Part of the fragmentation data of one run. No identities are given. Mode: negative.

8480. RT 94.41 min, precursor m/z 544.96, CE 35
418.24 2
481.05 100
499.25 3
500.33 4
501.08 1
507.24 1
508.21 1
509.81 3
518.67 1
527.22 6

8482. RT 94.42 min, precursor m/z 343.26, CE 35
134.02 1
202.11 1
269.28 1
297.11 1
299.06 10
301.07 2
310.76 2
311.37 2
325.30 100
327.16 6
343.47 2

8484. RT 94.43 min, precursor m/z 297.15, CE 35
169.99 5
183.01 66
184.14 11
197.06 13
198.11 3
212.01 7
213.03 2
225.32 7
233.18 7
237.11 4
253.28 100
254.25 3
261.93 8
268.55 5
279.19 44
279.92 4
280.98 5
296.94 5

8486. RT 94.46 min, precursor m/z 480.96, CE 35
169.00 37
218.99 19
229.21 2
230.90 4
232.85 2
242.02 1
281.05 100
281.95 3
331.07 55
337.56 1
341.05 2
397.02 2
418.21 3
436.01 2
437.54 2
462.35 3
463.25 6
480.99 2

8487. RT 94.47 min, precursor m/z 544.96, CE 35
408.82 1
441.30 3
468.61 1
480.99 100
499.26 1
500.37 3
526.36 5
527.53 5
535.64 2

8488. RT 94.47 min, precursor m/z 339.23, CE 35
182.96 89
184.01 7
196.98 6
197.89 3
226.09 2
239.09 7
253.03 3
271.36 18
275.21 8
293.20 2
295.15 10
296.31 2
303.18 3
311.24 6
321.30 100
322.49 4
323.23 22
339.21 14

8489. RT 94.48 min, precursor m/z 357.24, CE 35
171.01 3
185.15 3
187.10 4
213.09 2
243.16 6
255.35 2
257.21 4
259.13 3
269.32 2
271.26 2
285.32 5
299.11 6
313.46 5
315.28 8
323.45 7
339.26 100
340.32 4
341.27 27

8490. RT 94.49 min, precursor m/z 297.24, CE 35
171.17 2
182.95 60
183.96 14
195.24 3
197.08 16
198.19 3
209.26 3
213.19 3
223.13 5
225.23 11
233.25 2
237.36 8
253.26 100
261.82 10
279.22 57
280.52 6
281.15 2
297.12 6

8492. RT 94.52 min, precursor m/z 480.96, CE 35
168.93 38
219.09 27
231.07 5
233.01 5
281.03 100
281.76 3
331.05 54
332.40 2
371.31 2
396.23 2
417.80 3
419.29 3
434.70 8
435.48 2
437.71 2
449.44 2
462.42 9
463.38 10

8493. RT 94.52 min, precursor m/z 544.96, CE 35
473.46 1
481.05 100
487.96 3
499.31 3
500.44 3
501.35 4
504.20 3
516.24 2
517.13 1
526.26 9
527.40 6

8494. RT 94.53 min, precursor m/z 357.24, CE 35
185.12 2
187.06 3
201.03 3
215.27 3
243.13 5
255.30 3
257.21 5
263.26 2
271.32 5
273.10 4
285.37 4
299.16 5
313.31 4
315.08 4
321.41 3
323.23 7
339.27 100
341.35 24

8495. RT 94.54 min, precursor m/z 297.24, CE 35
167.30 3
169.91 6
183.02 56
184.06 9
197.16 2
198.03 9
212.01 3
223.19 3
225.35 10
237.16 6
239.18 2
253.25 100
253.99 3
261.91 14
269.38 3
279.30 48
280.08 3
297.27 13

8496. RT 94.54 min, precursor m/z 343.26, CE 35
243.09 2
249.21 1
297.67 2
299.24 7
311.25 14
315.35 4
325.30 100
326.36 4
327.46 4
343.20 3

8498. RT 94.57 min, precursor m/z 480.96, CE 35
168.99 34
199.17 2
219.00 33
231.10 10
268.11 3
281.08 100
282.09 3
331.07 77
332.00 7
385.41 2
393.06 3
395.79 2
434.67 8
437.15 3
449.52 5
453.29 2
462.22 6
463.39 8

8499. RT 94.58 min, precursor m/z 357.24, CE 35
199.14 2
200.99 3
215.04 3
227.19 2
229.11 6
243.19 8
257.30 5
263.22 6
269.29 3
271.14 5
273.18 3
285.27 4
299.24 3
315.30 4
323.38 7
337.51 2
339.25 100
341.40 19

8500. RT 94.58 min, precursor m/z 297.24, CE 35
169.84 3
183.06 63
184.05 17
195.31 2
197.07 12
198.03 4
203.24 2
209.18 5
223.19 3
225.07 7
241.24 2
251.28 3
253.25 100
261.20 4
261.92 7
279.30 51
281.06 5
297.18 6

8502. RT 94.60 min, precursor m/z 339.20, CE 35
108.41 1
169.99 5
182.96 76
184.06 18
196.90 11
211.00 2
225.36 4
239.15 4
245.27 2
267.04 1
271.26 25
275.30 5
295.17 12
311.21 5
321.23 100
322.11 3
323.30 31
339.41 5

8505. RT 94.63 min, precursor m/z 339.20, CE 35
169.87 7
182.97 80
183.97 11
197.04 6
213.30 3
235.73 3
245.20 4
259.14 3
271.38 8
275.24 4
276.64 3
295.24 6
303.28 4
319.57 3
321.31 100
322.22 5
323.29 20
339.34 5

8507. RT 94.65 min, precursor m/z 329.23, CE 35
207.06 2
209.03 2
231.25 2
235.37 3
249.15 13
263.31 3
267.31 17
269.28 2
271.30 2
285.47 6
286.47 3
291.02 2
293.37 8
309.06 2
311.27 100
312.38 2
313.50 10
314.30 2

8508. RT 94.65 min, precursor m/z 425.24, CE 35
159.29 4
170.64 8
265.28 7
268.99 13
310.33 9
353.68 9
355.25 3
355.97 6
363.44 10
371.09 8
378.31 4
380.91 16
381.63 8
382.42 6
383.17 3
389.11 25
407.27 100
408.48 12

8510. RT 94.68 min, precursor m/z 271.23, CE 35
93.04 10
130.01 5
155.22 3
171.26 4
182.93 3
197.11 10
210.29 4
211.20 14
213.00 16
225.24 78
226.42 8
227.10 53
227.88 4
235.15 11
237.30 2
253.16 100
253.80 3
255.17 23

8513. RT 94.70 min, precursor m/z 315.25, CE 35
221.12 2
252.07 1
253.23 28
271.04 3
281.44 1
297.34 100
298.11 1

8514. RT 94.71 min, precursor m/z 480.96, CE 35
168.77 31
170.00 16
212.99 21
268.91 22
281.15 68
282.10 28
331.08 58
332.24 21
337.17 17
419.44 26
435.33 27
436.86 73
449.39 35
454.10 18
460.22 28
463.27 100
464.36 74
466.37 56

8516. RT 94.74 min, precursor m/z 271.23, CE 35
87.06 3
93.13 4
139.00 4
143.25 5
191.17 3
197.45 3
209.21 15
211.10 9
214.93 7
225.32 65
226.49 23
227.21 38
228.05 4
229.13 7
235.25 12
243.30 4
253.11 100
255.12 12

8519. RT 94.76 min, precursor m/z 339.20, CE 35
170.01 4
183.06 69
183.98 13
197.09 3
210.94 3
211.84 2
223.47 1
239.27 3
245.23 4
267.28 3
271.32 16
275.28 5
281.30 2
295.14 11
311.29 3
321.26 100
323.30 18
339.25 8

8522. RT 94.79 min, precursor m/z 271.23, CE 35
123.10 3
130.97 4
155.03 9
182.92 4
191.35 5
193.08 11
209.02 6
211.14 20
212.77 4
215.44 3
225.26 74
227.09 51
235.23 28
241.29 8
251.16 6
252.56 6
253.21 100
255.07 26

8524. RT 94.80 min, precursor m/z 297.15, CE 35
183.10 65
184.13 11
197.05 6
197.94 5
212.12 4
223.40 2
225.33 4
235.29 3
237.18 9
239.98 3
249.48 3
251.15 3
253.24 100
261.39 3
262.02 9
269.03 2
279.18 42
297.46 8

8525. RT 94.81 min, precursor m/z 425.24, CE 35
169.01 11
256.91 17
277.17 24
283.20 17
319.28 20
336.23 18
339.19 30
349.33 21
353.30 41
363.38 48
365.47 17
379.31 15
381.64 13
382.78 15
389.36 38
393.82 11
407.29 100
408.07 11

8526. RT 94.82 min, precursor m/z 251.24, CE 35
83.12 1
96.99 2
149.17 2
171.28 2
179.13 1
183.30 1
194.98 3
207.15 7
209.17 100
215.19 4
216.20 1
223.19 2
233.09 24
235.21 4
251.14 22

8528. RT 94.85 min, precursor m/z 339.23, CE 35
126.94 2
128.88 2
170.04 7
183.07 47
183.97 4
197.07 5
211.15 2
225.08 3
245.24 3
268.04 3
271.36 11
275.47 5
279.12 2
295.36 3
311.45 8
321.29 100
323.26 17
339.27 5

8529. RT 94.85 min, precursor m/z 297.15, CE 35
182.94 76
184.04 15
197.09 13
198.12 5
199.21 2
207.30 3
211.09 5
223.39 2
225.22 7
226.10 2
233.13 5
239.19 3
253.26 100
261.78 11
278.80 6
279.40 53
281.22 3
297.22 9

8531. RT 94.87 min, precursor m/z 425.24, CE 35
154.78 11
235.12 6
237.22 6
265.33 14
327.33 12
354.98 9
357.30 8
363.22 13
364.77 8
367.07 6
368.18 8
370.73 6
379.30 25
381.40 46
399.66 8
407.19 100
407.94 46
409.15 8

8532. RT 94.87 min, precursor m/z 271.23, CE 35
144.93 5
169.21 14
175.89 6
183.63 6
188.10 9
212.07 18
216.08 11
226.01 16
227.95 100
229.05 16
239.87 20
252.34 4
252.96 18
254.20 40
255.11 17
256.09 17
258.04 5

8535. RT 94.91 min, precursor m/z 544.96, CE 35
286.19 1
333.48 4
339.36 2
409.39 4
427.39 2
456.20 1
481.03 100
485.02 2
488.55 3
499.64 6
500.34 3
501.03 1
507.20 2
508.49 8
509.20 2
512.99 1
526.66 4
527.34 4

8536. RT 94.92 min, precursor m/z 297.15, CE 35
169.31 3
183.05 61
184.05 11
185.05 2
197.06 5
197.97 3
223.75 2
225.17 6
228.97 2
237.31 3
251.41 3
253.33 100
255.18 2
261.90 13
268.00 2
270.08 2
279.30 73
297.23 10

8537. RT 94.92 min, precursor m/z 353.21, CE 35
183.23 3
193.04 2
202.71 1
226.94 2
243.08 1
257.27 2
259.27 8
285.11 1
298.57 3
309.22 7
309.86 3
317.18 6
319.32 2
325.22 2
335.24 100
336.09 4
337.34 21
338.33 2

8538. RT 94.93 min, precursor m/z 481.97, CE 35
169.13 24
228.19 12
280.99 33
282.10 34
321.32 17
331.19 25
407.52 13
410.10 15
413.44 16
417.40 17
420.24 15
435.59 18
437.55 13
446.10 25
449.24 24
463.42 100
464.26 28
477.38 28

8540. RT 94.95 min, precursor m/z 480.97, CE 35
169.00 26
219.04 25
231.02 13
232.78 6
241.88 9
281.04 71
331.10 100
383.13 5
394.11 6
402.37 5
412.18 5
423.36 6
434.24 16
444.13 7
461.48 8
462.50 25
463.32 12
479.12 14

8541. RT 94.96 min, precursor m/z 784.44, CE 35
285.88 2
313.14 2
388.15 4
436.39 1
439.12 4
454.27 100
456.43 2
532.90 2
641.11 1
716.92 1
734.87 2
737.97 5
742.54 1
746.34 2
748.58 30
764.76 3
765.97 7
767.96 3

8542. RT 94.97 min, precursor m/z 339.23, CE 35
156.05 2
170.04 4
183.01 74
184.06 19
197.02 8
198.13 4
239.13 2
240.06 3
245.16 3
259.11 4
271.37 21
275.29 3
283.04 2
295.11 12
321.25 100
322.03 5
323.29 17
339.25 10

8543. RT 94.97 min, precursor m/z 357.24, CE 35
171.07 3
187.19 4
201.07 6
215.22 2
229.12 5
243.22 4
257.06 3
263.22 4
269.13 2
271.21 4
285.22 3
297.22 2
299.33 4
313.26 5
321.50 2
323.28 8
339.27 100
341.38 18

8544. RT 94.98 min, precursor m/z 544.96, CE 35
187.24 3
219.85 4
263.00 6
356.03 3
425.49 3
434.23 2
442.34 3
454.01 2
481.16 100
484.39 3
498.39 4
499.22 9
501.08 11
508.31 7
525.18 3
526.41 12
527.39 3
528.01 3

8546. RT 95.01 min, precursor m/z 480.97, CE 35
168.97 66
219.01 35
228.08 9
231.10 8
281.10 100
313.42 21
331.18 93
332.01 10
356.35 11
365.39 9
394.19 10
434.34 15
435.17 38
436.37 19
444.29 11
462.47 35
463.42 25
479.10 16

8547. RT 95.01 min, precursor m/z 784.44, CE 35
327.32 2
439.28 3
452.97 1
454.26 100
457.29 1
738.13 2
738.82 2
746.58 5
748.37 21
766.05 9
767.16 2
775.83 5

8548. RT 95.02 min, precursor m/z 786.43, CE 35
340.20 3
441.27 6
454.24 22
455.29 39
456.25 100
495.09 2
561.03 2
573.69 3
581.08 2
703.85 3
723.39 2
732.36 3
741.20 4
748.63 7
749.44 3
750.34 10
768.36 8
786.50 2

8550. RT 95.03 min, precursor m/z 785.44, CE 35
301.30 18
411.58 16
425.42 7
454.34 56
455.14 100
518.65 7
526.08 5
571.69 4
610.45 7
615.31 5
631.50 4
663.38 7
681.36 14
740.63 5
748.98 39
749.68 51
767.04 35
785.25 11

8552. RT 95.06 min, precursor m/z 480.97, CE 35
169.00 73
219.03 29
230.97 16
269.13 12
281.08 95
309.28 13
314.00 9
331.11 100
332.03 10
396.48 12
420.69 9
434.33 20
436.36 25
437.45 31
443.62 19
449.16 17
463.16 92
472.33 20

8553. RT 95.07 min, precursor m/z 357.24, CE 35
185.03 4
199.12 3
213.17 3
215.30 3
243.05 7
259.07 3
263.19 5
271.15 4
283.18 6
285.32 12
297.16 5
298.81 2
299.41 5
313.15 3
314.81 2
323.34 8
339.25 100
341.24 23

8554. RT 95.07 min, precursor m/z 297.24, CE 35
183.02 73
184.05 21
197.05 4
198.14 4
212.08 6
224.98 8
225.91 3
235.33 2
237.29 6
239.12 5
240.11 3
251.14 4
253.25 100
261.12 3
261.89 11
279.29 56
280.90 4
297.22 8

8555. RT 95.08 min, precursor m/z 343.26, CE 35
192.88 2
207.23 2
214.92 2
245.20 1
265.07 1
281.12 2
283.19 2
293.41 2
299.00 3
301.04 2
311.36 6
316.04 2
317.35 1
325.31 100
326.16 2
327.21 6

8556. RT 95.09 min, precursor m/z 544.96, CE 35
215.00 6
262.77 5
263.48 5
312.98 7
365.70 9
445.17 6
481.16 100
499.45 20
500.40 19
503.35 8
508.14 9
510.56 8
518.54 7
524.73 9
526.55 38
527.42 35
528.05 13
535.91 7

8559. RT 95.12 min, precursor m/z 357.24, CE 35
173.00 2
185.14 2
215.03 2
229.13 5
243.14 3
257.22 7
263.35 4
271.23 4
283.17 2
285.41 3
287.29 2
297.20 3
299.22 6
321.30 3
323.18 8
339.31 100
341.33 18
342.24 2

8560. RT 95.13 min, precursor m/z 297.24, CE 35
92.91 2
183.03 53
184.07 14
197.02 3
198.06 3
199.39 4
212.33 3
213.32 2
225.14 8
233.21 4
251.18 3
253.24 100
261.90 13
269.60 2
279.23 51
280.86 2
281.60 2
297.32 7

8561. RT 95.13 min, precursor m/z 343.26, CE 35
205.36 1
253.10 1
254.99 4
263.17 2
281.04 2
283.27 1
285.23 2
297.18 2
298.90 6
301.45 1
309.34 1
311.32 11
323.23 1
325.30 100
327.33 7

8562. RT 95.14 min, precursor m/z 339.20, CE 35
156.09 2
170.09 2
183.05 66
183.97 14
197.05 7
198.12 3
269.26 2
271.35 17
275.32 7
277.20 3
295.18 7
297.36 2
303.44 2
311.47 4
321.27 100
322.06 8
323.16 17
339.24 5

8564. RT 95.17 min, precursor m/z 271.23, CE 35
92.96 9
98.65 2
182.85 2
209.12 3
210.27 3
211.02 6
213.06 3
216.19 4
225.28 63
227.16 47
229.06 4
235.42 4
239.02 2
239.81 4
241.33 10
243.09 3
253.11 100
255.25 10

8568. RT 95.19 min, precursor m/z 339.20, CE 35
128.79 3
154.98 2
170.04 7
183.04 59
183.95 9
196.78 4
211.13 2
245.42 3
271.26 32
275.73 3
280.14 2
283.36 2
293.06 5
295.23 7
321.25 100
322.00 4
323.30 18
339.34 5

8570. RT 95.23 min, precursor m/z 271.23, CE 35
96.77 2
156.95 2
170.26 2
172.83 2
191.16 4
197.28 2
199.17 2
209.15 5
211.29 7
213.35 2
225.24 53
227.18 47
235.03 7
243.37 2
251.31 2
253.17 100
254.14 3
255.26 8

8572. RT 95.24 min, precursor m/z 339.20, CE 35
170.07 9
183.03 57
184.03 10
196.97 8
225.25 3
239.21 4
253.26 2
262.18 2
267.20 2
271.33 18
275.23 9
295.29 12
297.35 4
303.37 3
311.31 6
321.26 100
323.38 16
339.27 8

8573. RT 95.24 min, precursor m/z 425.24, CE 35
185.71 9
255.11 6
277.30 12
327.54 14
331.21 7
347.50 7
351.31 6
353.13 20
363.46 17
367.47 4
371.07 5
379.32 28
381.31 6
389.42 26
407.33 100
408.74 12
409.45 5
415.41 7

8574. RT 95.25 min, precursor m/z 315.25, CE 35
111.02 1
140.87 1
217.14 1
221.17 1
227.13 2
253.26 48
255.07 2
268.95 4
270.50 2
271.33 3
281.34 4
287.11 2
297.34 100
298.12 1

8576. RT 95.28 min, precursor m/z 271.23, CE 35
153.26 4
177.17 9
185.01 4
187.08 4
196.08 4
203.02 5
205.09 6
209.14 8
211.19 9
213.14 16
225.16 73
227.01 47
235.47 13
241.33 4
243.35 6
253.16 100
253.88 8
255.25 21

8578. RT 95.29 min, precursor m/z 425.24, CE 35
154.72 7
269.24 8
313.06 6
327.30 10
339.42 11
344.45 8
351.26 8
353.21 17
363.33 58
378.85 9
380.13 10
381.45 23
389.23 12
390.02 6
405.38 17
406.87 64
407.49 100
408.26 7

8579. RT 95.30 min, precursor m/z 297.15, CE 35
123.25 2
170.01 2
183.00 51
183.98 11
197.09 6
213.12 2
225.26 11
226.17 4
233.31 2
237.22 5
240.20 2
251.41 3
253.23 100
261.78 8
278.69 4
279.36 45
281.24 2
297.20 5

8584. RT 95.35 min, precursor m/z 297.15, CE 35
114.99 2
155.18 2
182.97 55
183.97 12
197.11 8
198.12 2
225.19 4
226.22 3
227.07 2
237.12 2
239.22 2
251.56 3
253.27 100
254.23 3
261.84 9
269.24 2
279.17 49
297.35 4

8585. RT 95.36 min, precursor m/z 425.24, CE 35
277.41 12
315.26 9
325.24 10
327.58 13
337.35 16
353.17 16
363.26 37
367.32 10
379.35 26
381.31 26
389.36 26
390.31 13
395.64 10
398.50 12
407.16 100
408.13 10
409.18 7
425.12 10

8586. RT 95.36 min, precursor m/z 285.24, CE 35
93.02 1
127.15 2
130.10 1
187.10 1
197.11 1
211.21 3
223.12 5
225.17 4
239.28 9
241.16 16
249.39 4
267.09 100
268.13 24
269.11 9

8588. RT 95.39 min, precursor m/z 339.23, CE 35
169.99 4
183.01 67
183.95 14
197.09 6
198.12 3
225.08 3
239.05 3
245.14 2
267.62 2
271.28 21
275.37 15
277.34 4
295.50 4
311.33 8
321.26 100
322.17 6
323.33 5
339.38 8

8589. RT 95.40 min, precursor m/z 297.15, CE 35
182.97 66
184.06 12
197.06 6
198.04 3
212.08 4
213.05 5
225.15 11
233.31 8
235.28 2
237.35 3
239.03 3
241.21 2
249.04 2
253.25 100
261.98 6
279.37 50
281.31 4
297.19 9

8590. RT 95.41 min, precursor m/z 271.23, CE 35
90.22 8
116.91 41
155.95 7
197.31 8
199.88 14
214.73 11
220.38 7
226.04 100
227.89 63
228.87 29
235.15 25
236.34 15
237.14 19
243.02 23
243.99 11
254.19 84
255.03 62
256.28 21

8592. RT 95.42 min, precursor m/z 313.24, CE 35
171.02 4
184.32 8
185.11 28
186.12 4
213.26 4
249.29 9
251.29 53
253.14 9
267.33 21
269.24 56
277.45 8
283.22 5
285.85 5
293.11 5
295.17 100
296.17 11
296.95 15
313.26 5

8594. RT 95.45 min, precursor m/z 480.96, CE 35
169.03 30
219.04 31
230.97 17
281.04 79
330.93 92
405.51 15
416.92 15
419.19 13
423.40 27
435.24 17
436.33 10
437.47 37
438.09 10
439.00 12
445.20 12
449.33 57
462.97 100
464.29 18

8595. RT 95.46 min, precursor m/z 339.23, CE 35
170.10 3
182.93 62
183.96 13
197.10 6
198.25 2
239.12 3
271.30 21
275.26 3
276.69 3
281.89 2
295.20 4
297.18 3
303.16 2
311.19 6
321.27 100
322.45 7
323.35 16
339.40 12

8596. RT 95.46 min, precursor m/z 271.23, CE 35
177.05 10
183.94 8
197.29 5
203.03 9
210.28 8
212.27 11
215.15 10
219.85 5
226.22 33
227.31 7
228.17 18
228.91 30
230.01 25
236.28 8
239.19 10
254.19 100
255.17 31
256.79 21

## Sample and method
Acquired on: LTQ-FT (Thermo Fisher Scientific)
Sample: blank injection
Dataset: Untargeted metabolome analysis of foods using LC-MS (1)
